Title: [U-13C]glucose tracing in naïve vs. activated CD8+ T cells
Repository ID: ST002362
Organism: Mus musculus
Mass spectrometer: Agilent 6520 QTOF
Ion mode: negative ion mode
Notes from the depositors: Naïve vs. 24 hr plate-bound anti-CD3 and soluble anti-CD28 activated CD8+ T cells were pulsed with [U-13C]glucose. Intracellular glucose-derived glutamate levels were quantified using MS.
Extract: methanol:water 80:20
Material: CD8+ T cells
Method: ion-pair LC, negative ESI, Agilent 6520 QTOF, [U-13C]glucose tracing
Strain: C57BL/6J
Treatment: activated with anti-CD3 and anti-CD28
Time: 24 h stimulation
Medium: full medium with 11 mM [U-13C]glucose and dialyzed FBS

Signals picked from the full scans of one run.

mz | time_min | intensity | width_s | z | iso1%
279.063 | 3.85 | 1.2e3 | 3 | - | -
493.026 | 3.85 | 1.2e3 | 2 | - | -
305.018 | 3.85 | 1.7e3 | 5 | - | -
273.022 | 3.85 | 1.7e3 | 1 | - | -
407.018 | 3.85 | 1.4e3 | 11 | - | -
255.010 | 3.85 | 1.3e3 | 4 | - | -
191.014 | 3.85 | 1.3e3 | 9 | - | -
505.021 | 3.86 | 1.4e3 | 2 | - | -
211.002 | 3.86 | 1.3e3 | 3 | - | -
257.008 | 3.86 | 1.3e3 | 4 | - | -
335.009 | 3.86 | 1.9e3 | 2 | - | -
303.012 | 3.87 | 1.8e3 | 8 | - | -
146.021 | 3.87 | 1.3e3 | 4 | - | -
471.030 | 3.87 | 1.3e3 | 1 | - | -
411.019 | 3.87 | 1.6e3 | 2 | 1 | 28
507.027 | 3.87 | 1.4e3 | 11 | - | -
493.022 | 3.87 | 1.4e3 | 3 | - | -
479.021 | 3.87 | 1.4e3 | 6 | - | -
351.010 | 3.88 | 1.6e3 | 3 | - | -
281.013 | 3.88 | 1.5e3 | 3 | - | -
251.008 | 3.88 | 1.4e3 | 8 | - | -
595.030 | 3.88 | 1.3e3 | 19 | - | -
283.014 | 3.88 | 1.3e3 | 2 | - | -
567.030 | 3.88 | 1.3e3 | 7 | - | -
389.019 | 3.88 | 1.7e3 | 2 | - | -
363.018 | 3.88 | 1.6e3 | 4 | - | -
397.017 | 3.88 | 1.5e3 | 14 | - | -
497.028 | 3.88 | 1.5e3 | 12 | - | -
425.020 | 3.88 | 1.4e3 | 18 | - | -
236.097 | 3.88 | 1.3e3 | 5 | - | -
603.031 | 3.88 | 1.2e3 | 2 | - | -
301.012 | 3.89 | 1.7e3 | 6 | - | -
225.003 | 3.89 | 1.5e3 | 9 | - | -
277.003 | 3.89 | 2.0e3 | 10 | - | -
463.026 | 3.89 | 1.8e3 | 16 | - | -
499.021 | 3.89 | 1.8e3 | 27 | - | -
329.013 | 3.89 | 1.5e3 | 6 | - | -
387.019 | 3.89 | 1.5e3 | 2 | - | -
269.003 | 3.89 | 2.0e3 | 8 | - | -
473.024 | 3.89 | 1.4e3 | 6 | - | -
491.025 | 3.89 | 1.4e3 | 6 | - | -
483.020 | 3.89 | 1.4e3 | 2 | - | -
559.030 | 3.89 | 1.2e3 | 10 | - | -
381.021 | 3.90 | 2.5e3 | 3 | - | -
353.010 | 3.90 | 1.4e3 | 3 | - | -
219.103 | 3.90 | 2.8e3 | 3 | - | -
279.060 | 3.90 | 1.9e3 | 6 | - | -
295.018 | 3.90 | 1.7e3 | 7 | - | -
395.018 | 3.90 | 1.7e3 | 6 | - | -
231.015 | 3.90 | 1.3e3 | 1 | - | -
363.023 | 3.91 | 1.9e3 | 8 | - | -
269.006 | 3.91 | 1.7e3 | 2 | - | -
230.058 | 3.91 | 1.5e3 | 5 | - | -
193.010 | 3.91 | 1.4e3 | 2 | - | -
182.995 | 3.91 | 1.2e3 | 4 | - | -
161.047 | 3.91 | 3.7e3 | 13 | - | -
244.995 | 3.91 | 2.2e3 | 3 | - | -
563.033 | 3.91 | 1.2e3 | 4 | - | -
613.038 | 3.91 | 1.2e3 | 4 | - | -
303.003 | 3.91 | 1.8e3 | 2 | - | -
375.148 | 3.91 | 1.7e3 | 9 | - | -
473.018 | 3.91 | 1.6e3 | 3 | - | -
577.034 | 3.91 | 1.4e3 | 36 | - | -
226.011 | 3.91 | 1.3e3 | 5 | - | -
349.016 | 3.92 | 2.7e3 | 11 | - | -
321.009 | 3.92 | 1.6e3 | 5 | - | -
409.020 | 3.92 | 1.4e3 | 4 | - | -
493.025 | 3.92 | 1.3e3 | 14 | - | -
219.069 | 3.92 | 3.8e3 | 3 | - | -
245.048 | 3.92 | 2.9e3 | 4 | - | -
132.048 | 3.92 | 2.7e3 | 7 | - | -
249.004 | 3.92 | 2.2e3 | 4 | - | -
228.070 | 3.92 | 2.0e3 | 3 | - | -
337.018 | 3.92 | 1.9e3 | 14 | - | -
287.009 | 3.92 | 1.8e3 | 7 | - | -
389.016 | 3.92 | 1.4e3 | 6 | - | -
271.011 | 3.92 | 1.3e3 | 5 | - | -
479.028 | 3.92 | 1.2e3 | 8 | - | -
269.002 | 3.93 | 2.1e3 | 4 | - | -
361.013 | 3.93 | 1.8e3 | 3 | - | -
345.016 | 3.93 | 1.6e3 | 4 | - | -
471.024 | 3.93 | 1.6e3 | 14 | - | -
200.998 | 3.93 | 1.2e3 | 4 | - | -
376.154 | 3.93 | 1.2e3 | 2 | - | -
153.003 | 3.93 | 2.2e3 | 6 | - | -
130.994 | 3.93 | 2.0e3 | 5 | - | -
417.016 | 3.93 | 1.9e3 | 12 | - | -
188.057 | 3.93 | 1.9e3 | 9 | - | -
339.015 | 3.93 | 1.7e3 | 2 | - | -
351.016 | 3.93 | 1.6e3 | 2 | - | -
433.027 | 3.93 | 1.6e3 | 3 | - | -
443.021 | 3.93 | 1.5e3 | 13 | - | -
441.020 | 3.93 | 1.4e3 | 7 | - | -
376.149 | 3.93 | 1.4e3 | 9 | - | -
525.024 | 3.93 | 1.3e3 | 7 | - | -
485.023 | 3.93 | 1.2e3 | 9 | - | -
521.028 | 3.93 | 1.2e3 | 12 | - | -
259.083 | 3.93 | 2.1e3 | 4 | - | -
251.081 | 3.93 | 1.8e3 | 3 | - | -
281.018 | 3.93 | 1.6e3 | 2 | - | -
